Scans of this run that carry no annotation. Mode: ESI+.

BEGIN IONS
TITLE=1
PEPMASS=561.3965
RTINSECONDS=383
107.0663 3
142.0845 3
145.1014 5
147.0885 4
147.1126 4
151.1105 4
161.0932 4
161.1412 4
183.0815 3
197.1320 3
225.1131 5
227.1033 4
237.1978 5
247.0987 4
287.3148 3
293.1978 4
321.2844 4
338.2372 3
352.2560 4
365.2383 4
417.1559 3
471.2876 4
513.2671 3
540.4003 4
558.3492 3
559.2209 4
559.3474 5
561.3967 100
END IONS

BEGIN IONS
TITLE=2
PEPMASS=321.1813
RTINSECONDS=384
94.0752 3
95.0876 4
105.0677 4
109.0628 3
125.0597 3
130.0746 4
131.0822 3
133.0997 5
142.0749 4
157.0842 4
163.1102 3
175.1468 3
177.0911 3
189.1618 5
191.1752 3
201.1197 4
207.1731 7
221.1145 4
231.2097 3
242.2917 4
255.1722 3
303.2313 6
305.2581 4
306.2631 3
318.7883 5
319.2255 5
319.2718 4
321.1808 100
END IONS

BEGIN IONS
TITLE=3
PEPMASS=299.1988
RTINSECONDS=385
107.0827 4
111.1156 4
119.0876 5
128.0645 5
135.1154 4
143.0802 4
145.0989 5
151.1153 5
159.0861 6
165.1237 4
165.1629 4
179.1787 5
186.2132 5
189.1579 4
203.1829 5
207.1684 5
234.1393 4
240.2637 4
246.1516 4
253.2525 5
257.1541 5
259.1688 5
263.2353 5
281.2485 9
284.3469 4
297.1094 5
297.2411 71
299.1983 100
END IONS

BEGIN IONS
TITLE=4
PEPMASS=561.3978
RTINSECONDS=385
93.0683 3
137.0947 2
147.0860 2
148.0555 3
163.1484 3
165.0708 3
175.1073 2
193.0783 3
199.0901 3
209.1555 3
220.1537 3
221.0760 3
235.1271 3
264.1557 3
268.2993 2
273.1821 3
277.1737 3
297.1368 3
352.1849 3
367.2264 3
431.2566 2
460.2554 3
501.2367 3
513.3450 4
543.4395 3
559.3029 4
559.3646 5
561.3962 100
END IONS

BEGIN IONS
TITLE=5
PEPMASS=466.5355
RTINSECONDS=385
65.9800 3
127.0395 3
145.1037 4
167.1022 4
169.0452 3
171.1529 3
183.1191 3
189.1305 3
199.0917 3
212.1510 3
215.2584 4
231.1401 3
242.2788 4
308.2411 3
309.3043 4
323.2422 3
345.2571 4
363.2264 3
403.2213 3
442.1535 3
445.3145 4
446.3457 3
451.3662 7
463.3030 25
464.2368 5
464.3035 18
464.3850 3
466.5333 100
END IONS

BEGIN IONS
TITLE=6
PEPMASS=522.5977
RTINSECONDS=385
142.0536 3
161.0906 3
171.0625 4
213.1611 3
223.0959 3
267.1563 3
270.3174 4
273.1624 4
278.2151 3
299.1782 3
321.1758 4
323.3602 3
353.1641 3
389.2251 3
393.2839 3
401.2893 3
423.2492 12
441.2583 3
483.3079 26
484.3085 7
490.3035 4
501.3125 7
504.1900 3
518.3770 3
519.3751 9
520.0164 3
520.2401 22
522.5948 100
END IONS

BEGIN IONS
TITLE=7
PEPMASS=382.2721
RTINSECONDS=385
122.0987 2
133.0997 2
149.1327 2
167.1460 2
176.0514 2
179.0881 2
188.0427 3
190.1035 2
196.1300 2
201.0833 2
203.0666 2
206.0898 2
234.1180 2
235.2034 3
253.1864 2
263.2313 2
277.1803 3
303.1953 2
324.3243 2
325.2115 2
347.3126 2
351.2032 3
363.2592 3
367.2645 2
380.1688 2
380.2370 2
380.2898 2
382.2710 100
END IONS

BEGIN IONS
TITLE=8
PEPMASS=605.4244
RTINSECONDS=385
119.0833 7
133.0997 8
139.1099 8
147.1150 9
149.0914 8
167.0559 8
171.0722 8
189.0512 8
209.1181 10
212.1916 8
249.1113 8
259.1656 10
267.2181 8
270.3145 9
273.1163 8
277.1405 9
297.2329 9
298.0879 8
312.1285 8
315.2022 10
331.1349 19
331.1913 8
333.1356 8
446.7269 9
454.3140 8
561.4019 7
603.3506 31
605.4233 100
END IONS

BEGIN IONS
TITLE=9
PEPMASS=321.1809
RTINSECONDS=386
95.0879 3
105.0731 3
111.0425 3
119.0858 2
137.0508 3
147.1226 4
153.0523 3
153.0745 4
159.1167 4
161.1444 3
163.1118 3
165.0943 3
169.0897 2
173.1014 3
175.1552 3
177.1257 3
195.1006 3
205.1241 3
213.1326 3
221.1542 3
248.1423 3
259.1791 4
265.2120 3
294.1160 4
319.1792 5
319.2216 13
319.3224 3
321.1816 100
END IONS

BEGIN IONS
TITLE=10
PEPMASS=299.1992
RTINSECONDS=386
95.8969 7
105.0905 6
109.0631 5
109.1068 6
113.0608 6
121.0989 6
143.1044 8
156.9749 5
167.1490 6
171.1185 6
189.0161 7
203.1069 5
207.1747 6
221.1877 5
232.1373 6
235.1705 7
237.1616 10
238.1342 5
238.2510 6
241.1413 5
245.2307 5
253.2536 9
258.2680 9
281.2503 3
297.2440 45
299.1992 100
END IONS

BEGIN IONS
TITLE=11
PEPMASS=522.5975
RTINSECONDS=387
138.1481 3
148.0729 3
161.0583 2
213.1326 2
262.1772 4
270.3145 5
317.2417 2
321.1749 2
423.2356 3
424.2109 3
424.2516 3
478.1385 2
481.3267 7
482.3377 6
483.3066 10
484.3069 6
499.3436 4
501.3431 2
502.3321 4
506.3658 2
519.3364 2
519.3809 3
519.5401 2
519.8367 5
519.8772 3
520.2449 9
520.5824 3
522.5978 100
END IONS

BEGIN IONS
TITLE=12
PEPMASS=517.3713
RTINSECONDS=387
107.0830 5
146.0984 6
164.1148 5
169.0974 4
171.0701 5
175.1157 6
179.1419 5
221.1299 5
231.0984 5
233.1178 5
255.1735 6
259.1567 5
269.1582 5
277.1778 5
301.2101 5
347.2543 5
349.2004 5
395.1661 5
429.1920 5
443.2770 5
454.2093 5
463.2205 5
479.2577 6
496.1310 5
501.3710 5
514.3261 5
515.3675 5
517.3716 100
END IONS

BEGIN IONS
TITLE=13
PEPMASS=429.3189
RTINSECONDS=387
135.0775 3
139.0784 3
149.0975 4
159.1167 3
161.0911 3
161.1315 4
201.1037 4
207.0995 4
209.1072 3
226.9479 9
253.1554 3
256.1313 3
268.8155 4
291.2049 5
298.2159 3
311.2943 13
312.2957 4
316.2283 3
324.2220 4
349.2190 4
372.1371 3
391.2156 3
413.3284 4
426.2163 4
427.2299 5
427.2716 4
427.3221 9
429.3200 100
END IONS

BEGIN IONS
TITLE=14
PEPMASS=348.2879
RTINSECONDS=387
121.0648 8
123.0406 3
123.0803 3
124.0759 4
138.0904 5
161.1340 5
175.1498 4
177.1680 3
186.1321 3
211.1092 3
211.1497 3
219.2103 4
221.1624 3
226.1868 4
231.1406 3
241.1876 3
251.1548 4
252.2315 3
270.3174 5
287.2378 3
309.1791 4
330.2619 3
345.2070 3
345.2475 4
346.2033 16
346.2356 10
348.2898 100
END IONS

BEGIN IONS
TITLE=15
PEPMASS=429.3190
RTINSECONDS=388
121.1036 5
153.0498 5
158.9697 7
165.0453 5
182.1163 5
185.1342 5
187.1109 6
189.1268 7
203.1409 5
204.1065 5
213.1936 6
241.1288 5
246.1491 5
284.3342 5
289.1536 5
310.0511 7
311.2946 10
328.2287 6
329.1272 6
336.3700 5
337.2576 5
340.2357 7
361.2410 8
382.3849 5
383.2211 9
389.1004 6
426.2729 9
429.3176 100
END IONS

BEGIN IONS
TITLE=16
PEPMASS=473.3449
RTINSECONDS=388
137.1067 6
140.1413 7
149.0966 6
151.0741 7
163.1437 6
178.0646 6
183.1222 8
193.0903 6
200.9540 6
221.1358 6
247.0930 6
251.1691 8
271.2126 6
278.2125 7
279.1461 6
301.0995 5
313.1710 6
335.2212 6
344.1863 6
361.2221 6
373.7205 6
388.2529 5
433.2315 5
455.3423 6
471.2965 13
473.3435 100
END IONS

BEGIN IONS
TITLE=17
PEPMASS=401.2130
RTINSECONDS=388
105.0727 9
122.0689 8
125.0222 7
133.0977 8
175.1209 7
176.0334 8
183.1222 8
201.1177 7
217.1286 9
221.1210 8
261.1630 8
276.1895 8
277.2042 9
278.2191 8
302.2181 8
303.1752 8
308.1527 8
308.2105 7
311.3011 13
323.2966 9
353.2323 7
358.2437 7
371.2065 8
379.7468 8
398.3042 17
399.3074 31
399.3987 9
401.2144 100
END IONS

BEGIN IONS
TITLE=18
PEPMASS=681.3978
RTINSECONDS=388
145.0657 12
191.0684 14
213.1965 11
276.1349 12
301.1802 11
321.1589 18
329.1958 12
331.1862 14
343.2097 14
345.2061 34
347.1911 12
349.9631 13
356.2387 13
371.1826 18
381.1956 22
387.2151 15
407.2188 13
425.2115 15
439.3133 11
470.3039 13
481.2551 22
507.3245 11
565.3503 11
635.3538 12
663.3745 14
678.3482 12
678.4066 24
679.4122 100
END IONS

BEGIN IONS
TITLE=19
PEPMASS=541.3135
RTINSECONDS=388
153.0966 11
155.0854 8
165.0917 7
175.1209 7
182.1217 7
191.1079 8
195.0686 7
291.2115 14
293.1337 8
303.1866 9
307.2433 9
315.1606 8
321.1815 8
327.1869 7
333.1546 8
345.2050 29
345.2690 7
373.1991 54
374.2040 17
432.6517 8
441.2552 8
461.2862 9
471.3430 8
497.1860 14
538.2336 7
539.3094 14
539.3650 8
541.3176 100
END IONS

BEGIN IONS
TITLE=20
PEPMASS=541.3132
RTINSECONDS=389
131.0845 8
159.1120 8
165.1249 8
181.0967 8
185.1366 8
225.1728 9
275.1926 8
285.1464 8
297.2845 9
334.9619 11
345.2047 13
346.2203 8
355.1495 17
361.1193 9
373.2012 17
374.2046 12
439.2541 8
451.1974 8
455.2608 8
457.3014 8
479.3132 8
481.1538 8
482.2515 13
524.3177 8
524.3556 10
538.3394 8
539.3257 11
541.3132 100
END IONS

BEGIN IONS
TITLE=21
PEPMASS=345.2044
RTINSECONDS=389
119.0855 14
133.0952 16
135.1188 14
157.0952 26
161.0882 13
163.1103 13
163.1586 19
170.1079 13
177.1730 18
199.1099 14
211.1493 17
212.1106 13
221.1353 15
229.1956 18
240.2268 18
259.7620 16
261.2397 16
263.1411 14
276.1873 13
279.1123 17
287.2002 14
287.3182 15
289.2918 13
299.1971 23
343.1872 25
343.2225 25
343.2498 29
345.2048 100
END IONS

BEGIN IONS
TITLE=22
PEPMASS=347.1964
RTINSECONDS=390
129.0690 2
135.1121 2
138.0896 3
147.0815 2
147.1177 2
148.0849 2
151.0055 2
153.1282 2
161.0960 1
171.7918 2
177.1468 2
187.1136 2
187.1517 2
189.0899 2
192.1151 2
199.0821 2
200.1169 2
205.0971 2
210.0521 2
239.1333 2
247.1805 2
267.1926 2
303.2318 2
329.2498 2
344.2194 2
345.2029 12
345.2400 15
347.1965 100
END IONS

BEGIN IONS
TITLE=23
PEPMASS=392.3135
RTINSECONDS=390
109.0547 4
136.0749 5
164.1043 4
177.1246 4
178.1217 7
179.1273 3
192.1368 5
220.1678 11
221.1768 28
222.1783 14
223.1891 3
236.1603 13
237.1633 4
239.1825 3
250.1786 17
251.1794 9
262.1780 26
263.1798 6
264.1924 5
276.2018 4
278.2102 4
290.2124 6
332.2940 4
374.3026 19
375.3089 6
389.2666 5
390.2695 3
392.3137 100
END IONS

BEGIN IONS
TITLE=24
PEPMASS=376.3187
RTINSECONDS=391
95.0858 4
103.0519 3
121.0674 5
123.0780 4
139.0947 3
159.1191 4
175.1103 3
182.1243 4
189.1355 5
203.1039 4
247.1242 5
247.2431 4
265.1502 4
276.2340 3
280.1678 4
293.2119 4
299.2063 4
303.1786 4
317.1817 4
331.2527 4
333.2017 4
335.2466 4
341.1687 3
347.2095 4
356.2648 4
358.9936 3
374.3082 13
376.3200 100
END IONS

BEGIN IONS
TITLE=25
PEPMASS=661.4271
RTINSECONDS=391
169.0585 15
193.0930 18
201.1261 17
209.1415 16
217.1259 18
229.1176 16
245.1189 16
255.1256 18
303.0919 16
323.1963 18
326.2232 16
331.1920 20
335.1830 16
347.1985 23
355.1913 16
387.1868 20
422.3013 16
423.2710 34
424.2740 30
445.2316 24
463.3027 25
464.3074 34
473.2479 17
493.2572 17
493.2970 19
498.2959 18
659.4059 43
661.4235 100
END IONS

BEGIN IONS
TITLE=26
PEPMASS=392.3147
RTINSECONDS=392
150.0889 2
164.1057 3
192.1339 3
220.1672 2
221.1752 14
222.1812 2
236.1612 4
250.1781 9
251.1819 2
261.1680 2
262.1780 60
263.1825 8
264.1894 3
290.2083 3
323.1994 2
374.3029 15
375.3073 4
390.2648 2
392.3143 100
END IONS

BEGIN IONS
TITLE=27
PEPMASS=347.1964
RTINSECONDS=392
109.0671 4
109.0983 5
119.0834 5
121.0648 5
122.0621 5
139.0758 4
147.1199 4
149.0405 4
151.0959 5
159.1164 5
172.1205 4
185.0960 4
203.1803 5
213.1322 5
233.0839 6
248.0321 4
250.1177 4
267.1923 6
282.9111 5
300.0949 4
344.2270 4
345.2090 8
345.2411 14
347.1953 100
END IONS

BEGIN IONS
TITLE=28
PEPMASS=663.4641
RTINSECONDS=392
147.1199 3
155.0579 3
168.0918 4
188.1139 3
191.1534 3
245.1236 3
257.0618 3
294.2213 3
295.1505 3
317.2075 4
421.2845 4
422.3049 6
423.2615 5
463.3014 3
479.1783 3
484.2849 3
504.3345 4
509.3005 3
534.1127 3
537.3743 3
540.3543 5
597.3697 4
619.3680 4
628.4257 4
660.4020 5
661.2593 4
661.4222 19
663.4636 100
END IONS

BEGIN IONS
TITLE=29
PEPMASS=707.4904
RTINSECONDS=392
140.1387 6
157.1087 7
188.1155 6
195.0724 6
215.1068 6
220.1096 6
235.1273 7
239.0499 6
261.1111 6
264.1429 6
299.1371 8
317.2766 6
333.2049 7
343.2171 6
347.1884 8
379.2158 8
391.2130 10
426.2252 6
427.3353 6
496.2449 6
515.2428 6
581.3113 7
675.4149 11
703.4303 9
704.4425 8
705.4202 22
705.5412 6
707.4894 100
END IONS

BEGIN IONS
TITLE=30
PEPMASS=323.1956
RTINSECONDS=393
133.0998 9
136.0855 8
136.1179 7
154.0855 6
170.1599 7
211.1090 7
211.1523 6
234.2188 7
247.2084 6
280.1909 7
294.2772 7
301.8870 10
306.2182 7
321.1785 19
321.2413 6
323.1953 100
END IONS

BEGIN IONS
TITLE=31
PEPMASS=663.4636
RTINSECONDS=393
160.0744 5
161.0984 6
172.1205 5
193.0513 5
199.0796 5
205.0970 5
323.1928 7
351.1812 6
357.2005 7
369.2166 5
369.2549 9
423.2739 7
424.2758 6
459.1735 11
463.2989 6
479.3091 7
503.3382 7
504.3513 7
523.4174 5
543.3566 5
574.0403 7
617.3588 6
621.3907 5
642.4988 5
645.4086 6
649.3871 5
661.4207 27
663.4654 100
END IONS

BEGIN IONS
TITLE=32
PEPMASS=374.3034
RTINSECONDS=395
121.0649 4
137.0623 5
141.0687 5
181.0996 4
190.0983 4
204.0096 5
225.0416 5
245.1194 5
265.0852 4
268.2378 5
273.1792 4
321.1579 4
329.2171 5
335.1480 5
355.3786 5
372.2591 11
372.2963 5
374.3036 100
END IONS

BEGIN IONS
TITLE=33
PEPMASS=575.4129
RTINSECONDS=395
96.1113 3
179.1070 4
203.1010 2
239.0131 4
256.2807 3
261.1402 3
276.2140 3
290.1491 3
308.1019 3
323.1992 2
336.1690 3
346.3531 3
369.2473 2
373.2150 5
374.2051 3
377.3340 3
401.2062 3
405.3589 3
503.4135 3
509.1856 5
509.2444 5
540.2713 3
572.3800 2
572.7681 3
573.3281 6
573.4053 7
573.6093 3
575.4125 100
END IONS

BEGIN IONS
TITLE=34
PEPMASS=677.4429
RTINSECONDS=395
149.0989 6
219.0892 7
238.1769 5
251.1924 5
275.2094 6
280.1543 6
301.1544 6
311.2658 10
323.1102 6
329.2858 6
344.2118 7
347.1981 6
373.2077 29
409.2833 6
511.3621 6
514.2781 6
567.4077 7
569.3365 7
574.3029 6
593.3425 8
621.3561 6
629.2695 7
661.4797 6
674.4274 11
675.2697 9
675.4213 7
675.4655 14
677.4424 100
END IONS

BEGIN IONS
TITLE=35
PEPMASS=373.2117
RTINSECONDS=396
145.0991 6
161.0706 6
199.1156 7
204.0096 5
207.1658 6
247.0989 5
271.1696 7
298.3220 7
333.2523 5
344.2339 5
355.2172 5
355.3035 6
370.3916 11
371.1609 5
371.2041 6
371.2537 22
371.3115 7
373.2134 100
END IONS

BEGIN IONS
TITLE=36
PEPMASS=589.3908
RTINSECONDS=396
133.1022 7
149.1305 7
161.1409 9
171.0959 8
174.0923 8
182.1913 9
189.1636 7
210.2192 8
235.1426 10
280.1642 7
284.1224 8
293.1742 7
294.2145 11
305.2507 7
333.1360 8
381.2100 7
383.2099 7
393.1937 8
401.2340 7
471.3036 7
520.4211 8
570.6217 7
571.1115 8
575.3286 8
586.8671 7
587.3388 8
587.4289 14
589.3933 100
END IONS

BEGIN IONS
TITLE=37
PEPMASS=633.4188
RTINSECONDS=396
109.0983 7
124.0492 8
135.0819 7
201.9085 7
265.1889 6
286.2264 8
287.1869 6
291.9895 6
302.1396 6
316.2069 6
319.1761 7
323.1996 7
362.9325 11
373.2393 7
430.9209 11
451.1977 8
465.8021 6
487.3119 7
489.2690 7
498.9177 7
500.9113 6
570.3198 8
630.3782 7
631.1549 6
631.3896 11
631.4406 12
631.5458 7
633.4207 100
END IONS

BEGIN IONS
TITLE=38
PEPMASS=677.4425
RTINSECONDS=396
157.0944 8
189.0870 11
207.1028 8
221.1088 9
226.9565 9
230.1311 9
242.1123 8
244.1450 8
270.2004 9
289.1465 9
299.1923 8
347.1955 10
367.2497 11
373.2121 26
387.2256 10
389.2295 10
435.2216 8
443.2344 9
503.2615 8
507.2566 8
533.2899 8
640.3414 8
643.4072 8
657.3296 8
674.3295 12
674.4263 12
675.5237 9
677.4426 100
END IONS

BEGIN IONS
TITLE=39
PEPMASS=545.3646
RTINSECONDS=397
95.0837 4
119.0839 4
126.0902 4
136.0806 5
137.1064 5
147.1150 4
177.1253 6
186.1426 4
203.1007 4
229.1203 4
291.1642 4
311.2186 4
315.2081 4
319.2292 4
325.2349 4
337.1721 4
343.2336 4
421.2706 5
448.1880 4
499.3597 6
512.3234 6
512.8174 5
519.2499 4
524.6107 4
527.2855 4
543.3410 11
543.3956 6
545.3646 100
END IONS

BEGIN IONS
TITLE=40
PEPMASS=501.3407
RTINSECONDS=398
110.0754 6
121.1008 6
131.0822 5
147.1174 6
158.1037 6
158.9741 7
163.1484 6
171.1203 5
175.1073 6
205.2023 7
209.0721 7
226.9521 30
232.1310 6
243.2128 6
255.1538 6
270.2034 5
279.1721 7
296.1976 6
299.1955 9
349.2591 5
357.2491 5
362.9282 8
395.2213 6
435.3459 6
459.3583 6
477.1804 7
499.3327 8
501.3380 100
END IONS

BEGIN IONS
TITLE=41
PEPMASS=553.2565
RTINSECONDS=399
125.0954 3
161.1008 3
175.1442 3
208.0661 4
227.1482 3
299.1886 3
303.1607 3
324.2056 3
347.2052 3
349.2062 6
350.2082 5
381.7227 3
411.2058 3
419.1791 9
420.1808 7
464.3595 3
485.1714 5
509.4056 3
514.9639 4
519.3270 3
550.3058 4
550.5849 3
550.6229 7
551.2806 3
551.3314 4
551.3721 4
551.5861 4
553.2554 100
END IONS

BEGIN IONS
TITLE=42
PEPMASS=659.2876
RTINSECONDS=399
122.0972 6
136.0853 7
165.0939 9
189.1224 6
219.0971 13
235.1242 6
239.0836 7
254.0613 9
275.0176 7
276.2600 6
305.1740 7
329.1842 6
332.1883 9
350.2110 11
351.2780 6
353.1629 7
362.1956 7
386.1999 8
401.2775 7
485.2575 7
489.3112 7
492.3772 6
529.3001 7
551.3137 7
610.2626 6
616.3875 7
657.4074 10
659.2864 100
END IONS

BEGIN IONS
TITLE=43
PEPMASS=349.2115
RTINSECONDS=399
156.0930 4
156.1353 4
158.1062 5
167.0792 4
198.0637 5
203.0667 4
210.1861 4
219.0860 4
222.1516 4
249.1836 4
260.0860 4
261.1174 4
285.2270 5
315.1599 4
320.2185 4
320.2755 3
329.2421 5
333.1539 4
333.2229 4
335.3043 3
346.2408 3
347.1902 11
347.2503 10
349.2120 100
END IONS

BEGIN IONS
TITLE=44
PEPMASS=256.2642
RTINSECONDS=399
60.9841 4
82.0936 3
96.0878 5
102.0882 4
121.0986 4
133.0997 4
144.1395 3
149.1401 3
153.0913 3
158.9657 4
165.1655 5
188.9774 3
196.1329 5
213.0624 3
236.0528 3
238.1920 4
240.2699 4
256.2638 100
END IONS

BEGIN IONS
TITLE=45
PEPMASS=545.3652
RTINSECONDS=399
97.0638 8
119.0898 9
152.9928 9
157.1017 10
179.0003 11
193.0871 10
219.0743 10
263.1264 8
271.1596 11
275.1628 8
291.1600 8
305.1774 9
313.2196 8
337.1363 9
370.3339 9
385.2695 8
429.2426 9
476.1679 8
487.3334 8
489.2505 8
504.3109 8
511.8117 8
512.3026 9
513.8173 8
541.8355 10
542.3242 8
543.3525 21
545.3655 100
END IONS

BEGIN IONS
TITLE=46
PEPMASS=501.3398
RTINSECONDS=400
121.1030 6
127.1068 6
149.0939 6
155.1470 6
176.1096 5
179.8748 5
195.1057 7
226.9509 17
227.1752 6
227.9529 5
273.2612 7
294.9480 14
296.2490 9
312.2517 6
325.2313 7
353.2428 7
362.9288 6
405.2383 6
457.1864 6
459.3437 4
497.8321 5
498.8239 6
499.3016 15
499.7222 6
501.3386 100
END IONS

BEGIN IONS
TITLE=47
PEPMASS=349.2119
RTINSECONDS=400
66.9114 4
121.1011 3
131.0916 4
151.1010 5
152.0665 3
172.1155 3
185.0828 4
194.1010 3
198.0949 3
209.0812 3
235.1357 4
243.2101 3
305.2406 3
318.2065 3
333.2853 3
346.2275 3
347.1929 11
347.2531 6
347.2912 5
347.3468 4
349.2129 100
END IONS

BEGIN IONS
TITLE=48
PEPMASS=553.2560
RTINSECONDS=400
125.0711 8
146.0695 10
154.9962 10
161.1289 16
186.9993 7
213.1296 7
218.1272 7
220.1424 9
223.1351 7
243.1077 9
246.1303 7
298.3498 9
319.1744 7
349.2081 22
385.2898 8
395.2332 7
419.1882 7
433.1652 9
446.3537 8
455.4145 8
488.3675 11
490.8821 8
491.2937 8
508.3066 8
519.8361 8
520.8213 9
551.3554 9
553.2562 100
END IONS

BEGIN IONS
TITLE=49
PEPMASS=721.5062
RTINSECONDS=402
95.0820 5
105.0700 8
219.1071 7
223.2123 7
226.9567 10
265.1891 6
269.1254 8
303.1093 6
322.1345 7
331.1522 6
345.2516 7
362.1630 6
364.1329 6
392.2395 6
427.1795 6
433.1029 6
445.2610 7
551.5156 6
593.2978 7
639.9996 6
653.1780 7
685.4489 11
702.4073 8
707.3853 6
718.4304 13
718.8038 10
719.4601 9
721.5079 100
END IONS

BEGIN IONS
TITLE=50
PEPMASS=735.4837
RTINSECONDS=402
148.0268 6
161.0885 6
226.9588 7
284.1227 6
291.2013 6
293.2903 7
301.2168 7
364.2659 6
365.2428 6
371.1776 6
383.1012 7
385.2233 6
395.3083 6
450.2854 7
494.5700 9
502.2713 6
523.5990 8
562.2759 6
562.3325 6
571.2452 6
599.4706 7
630.3188 6
702.8696 9
732.4542 8
732.9606 11
733.4604 13
733.5790 8
735.4878 100
END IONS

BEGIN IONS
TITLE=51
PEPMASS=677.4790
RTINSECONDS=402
137.1020 5
153.0571 5
159.1169 5
167.0717 5
183.1275 5
219.0982 5
261.0889 6
271.1699 5
335.2284 5
346.1867 5
349.2093 14
350.2186 6
388.1390 5
400.3020 5
466.5355 7
519.3007 5
521.2618 5
529.4778 5
541.1510 5
573.2449 5
612.4634 5
629.4097 5
643.4217 7
673.4144 6
674.4263 5
675.3629 9
675.4542 7
677.4797 100
END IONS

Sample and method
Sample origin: Cyanobacteria
Instrument: maXis
Preparation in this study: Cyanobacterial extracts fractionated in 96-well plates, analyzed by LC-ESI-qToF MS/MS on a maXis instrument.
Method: LC-ESI-qToF MS/MS, maXis
Study: Cyanobacteria
